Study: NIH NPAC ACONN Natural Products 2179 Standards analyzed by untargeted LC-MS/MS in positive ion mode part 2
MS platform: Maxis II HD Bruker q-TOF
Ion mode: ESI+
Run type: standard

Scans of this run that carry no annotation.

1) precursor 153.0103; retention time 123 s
78.996(67%)
79.020(19%)
97.008(100%)
101.016(22%)
108.995(10%)
109.014(15%)
110.020(32%)
122.971(10%)
140.980(31%)
141.017(26%)

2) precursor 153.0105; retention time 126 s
78.997(18%)
97.008(100%)
104.997(24%)
110.019(54%)
118.017(38%)
122.967(31%)
123.008(37%)
140.980(18%)
141.017(64%)
141.988(21%)

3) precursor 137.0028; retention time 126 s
77.985(11%)
86.002(37%)
86.993(100%)
87.928(20%)
95.008(88%)
95.999(89%)
97.000(13%)
104.013(61%)
116.007(16%)
120.962(12%)

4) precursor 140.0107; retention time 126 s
76.966(17%)
78.996(38%)
80.990(27%)
90.990(17%)
97.007(100%)
99.003(90%)
101.993(28%)
107.950(16%)
124.966(71%)
125.974(31%)

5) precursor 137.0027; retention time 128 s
73.942(6%)
77.982(5%)
86.002(22%)
86.992(76%)
95.009(100%)
95.998(74%)
97.007(8%)
104.016(48%)
106.998(4%)
116.006(22%)

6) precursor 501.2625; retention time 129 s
174.092(3%)
218.083(5%)
252.104(7%)
252.139(3%)
312.159(5%)
323.175(3%)
327.169(5%)
355.203(14%)
356.206(3%)
501.262(100%)

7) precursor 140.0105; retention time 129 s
78.996(50%)
80.990(15%)
97.007(100%)
99.003(96%)
117.015(40%)
119.015(16%)
122.968(19%)
124.967(68%)
125.004(21%)
125.975(21%)

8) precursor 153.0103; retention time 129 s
78.995(42%)
97.008(100%)
101.012(47%)
104.995(46%)
106.976(20%)
109.012(30%)
122.970(21%)
123.009(67%)
140.981(29%)
141.017(42%)

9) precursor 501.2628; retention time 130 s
160.076(4%)
218.082(4%)
226.123(4%)
252.102(7%)
252.138(4%)
312.162(7%)
323.175(4%)
327.168(8%)
355.202(14%)
501.262(100%)

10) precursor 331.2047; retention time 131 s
124.112(7%)
126.095(10%)
141.038(6%)
148.040(22%)
160.081(6%)
168.138(18%)
186.149(7%)
199.030(6%)
271.141(20%)
331.200(100%)

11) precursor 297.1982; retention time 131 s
109.089(19%)
124.114(17%)
140.107(15%)
154.124(22%)
157.089(7%)
158.098(24%)
236.985(26%)
252.162(24%)
280.194(14%)
297.196(100%)

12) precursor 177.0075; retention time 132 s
86.002(21%)
86.997(12%)
87.997(7%)
95.009(100%)
96.007(28%)
104.014(43%)
105.011(10%)
116.006(28%)
117.005(8%)
125.011(7%)

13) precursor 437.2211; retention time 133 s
168.104(6%)
256.107(6%)
263.118(8%)
307.131(8%)
334.120(27%)
377.197(10%)
394.178(33%)
405.194(8%)
409.188(14%)
437.219(100%)

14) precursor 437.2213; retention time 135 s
256.111(9%)
263.118(11%)
307.135(8%)
334.119(21%)
334.154(11%)
366.147(8%)
377.197(17%)
394.176(28%)
409.188(18%)
437.219(100%)

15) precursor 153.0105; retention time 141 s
78.997(39%)
97.007(100%)
101.015(33%)
109.012(28%)
110.018(18%)
118.016(14%)
122.970(17%)
123.009(40%)
140.981(36%)
141.015(46%)

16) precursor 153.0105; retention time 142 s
78.995(23%)
90.948(21%)
97.007(100%)
101.014(26%)
104.996(21%)
108.992(18%)
110.018(18%)
123.009(23%)
140.975(22%)
141.020(26%)

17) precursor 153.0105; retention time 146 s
78.996(20%)
90.970(9%)
97.008(100%)
104.995(10%)
108.992(26%)
109.012(11%)
110.020(25%)
123.008(29%)
140.979(69%)
141.016(28%)

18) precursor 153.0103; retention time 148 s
78.996(42%)
88.992(15%)
97.008(100%)
108.990(18%)
110.018(25%)
118.016(15%)
123.005(16%)
127.000(16%)
140.980(51%)
141.018(33%)

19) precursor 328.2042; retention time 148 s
138.128(9%)
146.062(9%)
148.041(20%)
166.123(11%)
184.134(23%)
213.104(24%)
271.144(15%)
310.192(100%)
311.198(11%)
328.204(22%)

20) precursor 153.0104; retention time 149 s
78.995(26%)
90.980(24%)
97.009(100%)
108.990(14%)
110.019(44%)
123.011(28%)
138.950(14%)
140.980(31%)
141.017(21%)
150.964(19%)

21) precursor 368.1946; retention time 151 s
94.066(11%)
124.112(100%)
125.115(15%)
130.063(9%)
156.084(11%)
160.076(13%)
337.186(9%)
345.173(10%)
351.172(10%)
368.192(23%)

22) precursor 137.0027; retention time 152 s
77.988(27%)
86.002(50%)
86.993(100%)
87.929(7%)
95.009(96%)
95.999(96%)
97.005(18%)
104.014(50%)
107.000(7%)
116.007(22%)

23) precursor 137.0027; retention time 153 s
76.998(7%)
77.984(12%)
86.002(11%)
86.992(100%)
95.009(99%)
95.999(72%)
104.016(52%)
108.013(9%)
116.008(16%)
125.011(10%)

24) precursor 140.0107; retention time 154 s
78.995(46%)
80.991(20%)
93.980(17%)
97.007(100%)
99.002(45%)
106.939(14%)
109.978(18%)
110.002(24%)
124.968(32%)
125.972(16%)

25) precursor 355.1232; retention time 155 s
79.021(100%)
108.081(16%)
124.114(24%)
144.080(10%)
171.080(11%)
277.133(13%)
279.127(16%)
295.145(10%)
297.192(9%)
323.177(14%)

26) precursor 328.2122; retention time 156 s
122.097(2%)
144.082(3%)
171.094(3%)
221.108(2%)
235.126(2%)
236.138(2%)
237.139(7%)
265.170(31%)
266.175(7%)
328.210(100%)

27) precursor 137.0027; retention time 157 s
76.997(9%)
77.986(25%)
86.003(31%)
86.993(73%)
95.010(88%)
95.999(100%)
98.994(7%)
104.013(38%)
116.007(18%)
125.013(6%)

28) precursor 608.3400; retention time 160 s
144.082(15%)
145.086(4%)
189.166(7%)
240.172(4%)
251.165(4%)
252.170(3%)
303.211(4%)
315.212(4%)
332.238(100%)
333.241(16%)

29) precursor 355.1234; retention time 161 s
79.020(100%)
107.063(10%)
108.082(10%)
128.062(8%)
137.067(9%)
156.083(7%)
183.087(7%)
232.114(8%)
295.177(6%)
329.181(23%)

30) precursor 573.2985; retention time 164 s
158.099(3%)
281.165(18%)
282.165(3%)
309.106(2%)
309.160(100%)
310.163(18%)
